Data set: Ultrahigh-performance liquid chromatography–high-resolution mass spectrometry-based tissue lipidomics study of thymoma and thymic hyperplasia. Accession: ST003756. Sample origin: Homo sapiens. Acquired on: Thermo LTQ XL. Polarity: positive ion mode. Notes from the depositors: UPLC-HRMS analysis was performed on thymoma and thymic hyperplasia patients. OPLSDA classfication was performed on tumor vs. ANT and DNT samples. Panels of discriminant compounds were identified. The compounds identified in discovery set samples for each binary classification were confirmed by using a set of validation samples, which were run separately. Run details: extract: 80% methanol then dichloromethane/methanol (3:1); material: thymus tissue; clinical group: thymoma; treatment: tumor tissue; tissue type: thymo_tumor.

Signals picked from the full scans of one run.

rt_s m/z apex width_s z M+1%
613 812.973 1.3e4 11 2 105
613 812.941 1.2e4 8 1 77
614 812.688 7.9e4 19 1 53
614 813.673 4.5e4 10 1 26
614 196.794 3.5e4 17 - -
614 812.491 3.4e4 14 - -
614 812.766 3.1e4 18 1 59
614 814.660 3.1e4 7 1 20
614 914.659 2.8e4 14 - -
614 813.737 2.0e4 13 - -
614 816.639 1.9e4 7 - -
614 814.559 1.7e4 14 - -
614 605.506 1.5e4 7 - -
614 812.332 1.5e4 12 - -
614 812.281 1.5e4 15 - -
614 812.866 1.4e4 21 1 52
615 812.533 5.8e4 13 1 42
615 840.634 5.2e4 49 1 31
615 774.577 2.9e4 23 1 47
615 813.709 2.1e4 21 1 37
615 813.677 3.4e4 10 - -
615 774.629 2.9e4 14 1 39
615 812.818 1.9e4 17 1 56
615 835.597 1.8e4 25 - -
615 790.538 1.3e4 15 - -
615 604.519 1.2e4 20 - -
616 813.645 1.1e5 18 - -
616 774.567 2.8e4 22 1 37
616 812.432 2.4e4 15 - -
616 812.791 2.1e4 10 - -
616 603.499 1.6e4 18 - -
616 812.411 1.6e4 6 2 56
616 812.831 1.5e4 7 2 58
617 604.510 1.5e4 18 - -
617 603.493 1.5e4 8 - -
617 775.580 1.3e4 11 - -
617 774.552 1.2e4 16 - -
618 813.568 3.3e4 7 - -
618 744.492 1.3e4 14 - -
620 850.628 2.2e4 18 1 47
621 782.567 6.6e4 18 1 49
621 812.726 2.5e4 11 - -
621 780.578 1.8e4 25 - -
621 814.586 1.3e4 8 - -
622 603.511 2.2e4 6 - -
624 797.651 6.4e4 14 1 63
624 812.700 3.0e4 3 - -
624 846.633 1.5e4 13 1 57
624 825.635 1.3e4 7 - -
626 723.598 3.7e4 16 1 13
626 747.572 2.6e4 8 - -
628 816.571 3.3e4 54 - -
628 746.537 2.1e4 7 1 46
628 198.684 1.4e4 23 - -
628 822.654 1.2e4 8 - -
628 720.529 1.2e4 10 - -
629 196.790 1.4e4 8 - -
629 603.494 1.2e4 10 - -
630 864.644 1.2e5 19 1 54
631 829.675 3.7e4 20 1 50
631 747.646 1.6e4 19 - -
631 768.585 1.5e4 19 1 58
631 186.653 1.2e4 21 - -
632 746.545 2.7e4 5 1 45
632 746.656 2.4e4 13 1 44
632 812.584 2.3e4 8 1 50
632 720.560 1.9e4 8 - -
632 812.545 1.7e4 9 - -
634 749.612 9.1e4 21 - -
634 746.634 5.3e4 16 1 49
634 824.635 4.0e4 28 - -
634 746.641 3.6e4 23 1 71
634 720.611 2.6e4 11 - -
634 746.688 1.3e4 17 1 28
635 663.573 8.4e4 16 - -
635 796.595 2.4e4 10 - -
636 746.547 1.4e4 14 - -
637 636.545 3.0e4 14 1 14
637 817.573 1.6e4 52 1 35
638 196.795 1.5e4 12 - -
638 664.576 1.4e4 16 - -
638 804.586 1.4e4 15 1 61
640 177.033 8.2e4 50 - -
640 770.602 7.2e4 40 - -
640 764.556 2.2e4 14 1 47
640 746.667 1.4e4 12 - -
641 796.655 1.3e4 16 - -
642 780.588 6.9e4 15 1 39
642 771.604 3.4e4 25 - -
642 799.627 3.1e4 18 - -
642 480.306 2.8e4 15 1 19
642 756.578 2.4e4 14 1 17
642 584.523 1.6e4 19 - -
643 735.572 3.8e4 20 1 24
644 502.291 6.4e4 15 1 22
644 524.538 3.5e4 13 1 39
644 796.645 1.6e4 12 - -
645 596.596 1.1e5 12 1 32
645 612.554 1.5e4 15 1 42
646 820.581 2.3e4 18 1 44
646 890.659 2.2e4 21 - -
646 502.496 1.3e4 41 - -
648 184.073 1.3e4 33 - -
649 826.629 3.3e4 30 - -
649 775.625 1.8e4 25 - -
649 714.601 1.8e4 15 - -
650 770.522 1.2e4 16 1 43
651 874.664 1.6e4 18 - -
652 891.662 1.2e4 19 1 35
653 827.632 1.7e4 28 - -
654 676.525 1.3e4 16 - -
654 838.579 1.2e4 6 - -
655 827.660 2.7e4 16 1 47
655 196.790 1.4e4 6 - -
655 629.518 1.3e4 15 - -
656 862.627 2.9e4 18 - -
656 838.553 1.9e4 4 - -
656 838.704 1.8e4 6 - -
656 752.599 1.3e4 4 - -
657 196.793 1.9e4 14 - -
657 273.493 1.3e4 11 - -
657 792.549 1.2e4 10 1 48
658 838.592 6.1e4 16 1 42
658 752.588 4.0e4 17 1 32
658 752.525 3.2e4 11 1 52
658 686.569 2.9e4 30 1 57
658 797.588 1.7e4 26 - -
658 551.557 1.6e4 19 - -
658 732.588 1.5e4 16 - -
658 838.526 1.4e4 15 1 46
659 838.667 7.3e4 18 1 51
659 770.602 3.3e4 12 - -
660 838.674 5.3e4 13 1 70
660 770.532 2.1e4 14 - -
660 196.796 1.9e4 12 - -
660 863.631 1.6e4 19 - -
660 838.535 1.4e4 18 1 66
660 629.508 1.4e4 11 - -
661 550.554 4.3e4 18 - -
661 753.592 1.8e4 20 - -
661 774.537 1.5e4 19 - -
661 770.621 1.2e4 22 - -
661 196.798 1.6e4 9 - -
661 209.660 1.5e4 18 2 17
661 146.164 1.2e4 37 - -
663 799.638 5.7e4 22 - -
663 838.545 2.3e4 14 1 39
663 860.609 1.9e4 20 1 59
663 839.560 1.4e4 10 - -
663 838.517 1.2e4 18 - -
664 838.711 2.2e4 16 1 58
664 702.563 1.3e4 9 1 48
664 752.497 1.3e4 15 1 49
665 838.561 2.7e4 13 1 41
665 838.696 2.1e4 8 - -
665 839.564 1.4e4 9 - -
666 847.685 2.1e4 16 - -
666 839.689 1.5e4 19 1 30
667 782.566 4.9e4 17 1 40
668 800.636 1.5e4 21 - -
670 730.563 1.4e4 18 1 24
670 759.570 1.3e4 37 - -
672 631.467 2.0e4 14 - -
674 615.493 3.0e4 13 1 37
674 758.567 2.3e4 61 - -
674 820.618 1.4e4 15 1 49
675 804.587 1.6e4 15 - -
676 874.664 2.0e4 18 1 46
679 810.633 1.8e4 24 1 47
679 184.073 1.5e4 32 - -
681 384.346 3.0e4 65 - -
681 117.138 1.6e4 28 - -
682 145.169 5.3e4 26 - -
682 115.122 3.3e4 24 - -
682 274.274 2.6e4 22 - -
683 734.603 3.2e4 19 1 36
683 250.955 2.6e4 26 - -
683 641.508 1.9e4 17 1 44
683 358.367 1.6e4 28 - -
683 708.509 1.2e4 25 - -
683 130.158 1.2e4 29 - -
684 174.160 6.0e4 29 - -
684 436.340 4.2e4 19 1 16
684 111.091 2.7e4 25 - -
684 330.336 1.8e4 24 - -
684 100.111 1.2e4 19 - -
684 139.122 1.2e4 22 - -
685 113.107 5.4e4 38 - -
685 429.404 5.2e4 23 1 18
685 240.268 2.1e4 13 - -
685 825.652 2.1e4 16 - -
686 504.512 6.4e4 13 1 24
686 521.538 1.2e4 14 - -
687 567.580 4.3e4 14 1 28
687 116.143 2.7e4 33 - -
687 125.107 1.4e4 23 - -
688 704.557 4.2e4 19 1 42
689 118.086 9.7e4 122 1 3
689 824.649 6.0e4 14 - -
689 732.589 1.3e4 16 1 50
